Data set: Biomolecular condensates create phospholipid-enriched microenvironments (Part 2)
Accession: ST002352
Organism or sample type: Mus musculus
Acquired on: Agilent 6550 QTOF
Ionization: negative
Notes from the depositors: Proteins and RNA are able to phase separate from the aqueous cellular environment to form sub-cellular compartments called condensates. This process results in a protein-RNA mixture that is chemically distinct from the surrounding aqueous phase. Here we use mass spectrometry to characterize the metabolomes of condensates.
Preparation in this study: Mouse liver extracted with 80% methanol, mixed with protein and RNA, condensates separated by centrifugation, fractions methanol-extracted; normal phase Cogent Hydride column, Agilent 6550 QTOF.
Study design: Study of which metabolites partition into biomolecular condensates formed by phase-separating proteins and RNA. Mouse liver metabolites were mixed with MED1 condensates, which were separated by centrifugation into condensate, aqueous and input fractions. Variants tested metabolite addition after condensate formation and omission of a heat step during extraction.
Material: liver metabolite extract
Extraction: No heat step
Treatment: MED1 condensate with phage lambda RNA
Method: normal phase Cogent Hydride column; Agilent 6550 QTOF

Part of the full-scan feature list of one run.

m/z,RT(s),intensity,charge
674.039,112,3.5e4,-
590.150,112,1.7e4,-
394.999,112,1.5e4,-
557.017,112,1.4e4,-
471.005,112,1.2e4,-
580.022,112,1.2e4,-
418.076,113,4.2e4,-
230.991,113,4.1e4,-
355.051,113,3.8e4,-
85.029,113,2.9e4,-
83.014,113,2.6e4,-
121.030,113,1.8e4,-
637.090,113,1.7e4,-
443.011,113,1.4e4,-
457.011,113,1.4e4,-
491.043,113,1.3e4,-
289.272,113,1.3e4,-
484.013,113,1.2e4,-
245.005,114,2.7e4,-
287.051,114,1.8e4,-
192.912,114,1.8e4,-
658.050,114,1.6e4,-
101.024,114,1.6e4,-
397.004,114,1.5e4,-
483.013,114,1.5e4,-
236.003,114,1.5e4,-
307.078,114,1.3e4,-
632.087,114,1.3e4,-
284.013,114,1.3e4,-
383.007,114,1.3e4,-
314.011,114,1.2e4,-
635.025,114,1.2e4,-
711.024,114,1.1e4,-
500.016,114,1.1e4,-
743.030,114,1.1e4,-
252.015,115,4.1e4,-
361.997,115,3.3e4,-
242.029,115,2.9e4,-
266.030,115,2.0e4,-
91.040,115,1.9e4,-
181.999,115,1.8e4,-
390.017,115,1.5e4,-
180.000,115,1.4e4,-
325.004,115,1.3e4,-
261.016,115,1.3e4,-
290.009,115,1.2e4,-
352.050,115,1.2e4,-
279.015,115,1.1e4,-
244.987,116,3.5e4,-
449.099,116,2.4e4,-
660.040,116,2.3e4,-
320.993,116,2.1e4,-
675.031,116,1.8e4,-
262.997,116,1.5e4,-
661.030,116,1.4e4,-
413.009,116,1.4e4,-
676.033,116,1.3e4,-
205.034,116,1.2e4,-
340.041,116,1.2e4,-
432.016,116,1.1e4,-
435.083,117,2.3e4,-
474.025,117,1.6e4,-
360.005,117,1.3e4,-
430.012,117,1.1e4,-
632.023,117,1.0e4,-
270.004,118,1.5e4,-
480.017,118,1.1e4,-
645.087,119,2.3e4,-
192.023,119,1.9e4,-
472.029,119,1.5e4,-
247.000,119,1.4e4,-
300.011,119,1.4e4,-
631.088,119,1.3e4,-
707.025,119,1.2e4,-
452.013,119,1.1e4,-
366.015,119,1.1e4,-
504.018,119,1.1e4,-
502.016,119,1.1e4,-
450.015,119,1.1e4,-
524.017,119,1.1e4,-
607.132,120,4.0e4,-
209.935,120,3.1e4,-
204.993,120,2.0e4,-
272.883,120,2.0e4,-
551.015,120,1.7e4,-
200.990,120,1.5e4,-
516.018,120,1.4e4,-
445.007,120,1.3e4,-
448.019,120,1.2e4,-
234.012,120,1.2e4,-
671.025,120,1.2e4,-
512.017,120,1.2e4,-
426.015,120,1.1e4,-
528.020,120,1.1e4,-
196.905,121,2.4e4,-
266.032,121,2.0e4,-
188.000,121,1.9e4,-
447.021,121,1.8e4,-
355.004,121,1.7e4,-
379.007,121,1.5e4,-
